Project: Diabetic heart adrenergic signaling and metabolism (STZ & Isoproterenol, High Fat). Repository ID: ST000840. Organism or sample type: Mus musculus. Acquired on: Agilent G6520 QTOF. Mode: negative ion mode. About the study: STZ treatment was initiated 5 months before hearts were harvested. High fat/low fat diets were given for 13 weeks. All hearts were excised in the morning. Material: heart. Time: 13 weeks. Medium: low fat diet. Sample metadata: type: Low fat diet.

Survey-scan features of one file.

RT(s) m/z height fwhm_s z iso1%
484 959.958 1.2e3 29 - -
485 539.129 3.3e3 33 - -
485 258.916 1.2e3 60 - -
485 751.528 1.0e3 24 - -
486 247.041 1.2e3 62 - -
486 132.071 8.4e2 14 - -
487 635.197 1.5e3 39 1 45
488 171.099 1.8e3 22 - -
488 846.581 1.8e3 13 - -
488 870.562 1.6e3 53 - -
488 289.052 1.1e3 29 - -
488 172.096 9.3e2 19 - -
488 804.544 7.8e2 25 - -
490 443.123 1.9e3 60 - -
490 597.515 1.1e3 9 - -
490 171.131 1.0e3 14 - -
490 637.194 7.8e2 46 - -
491 850.568 1.3e3 12 - -
491 782.555 9.1e2 7 - -
492 562.509 1.1e3 33 1 43
493 147.047 1.2e3 10 - -
493 777.544 1.1e3 7 - -
494 183.959 3.2e3 16 - -
494 883.534 1.3e3 15 - -
494 599.487 1.2e3 33 - -
494 146.022 9.6e2 33 - -
494 208.069 8.9e2 12 - -
495 170.079 1.0e3 13 - -
495 330.960 1.0e3 11 - -
495 828.555 8.9e2 15 - -
496 475.948 8.8e2 15 - -
496 203.094 8.8e2 17 - -
496 258.165 8.1e2 13 - -
496 157.118 7.9e2 15 - -
497 328.956 2.0e3 15 - -
497 580.957 1.3e3 15 - -
497 913.534 9.8e2 17 1 59
497 795.527 8.4e2 8 - -
497 475.954 8.3e2 10 - -
498 407.149 8.7e2 13 - -
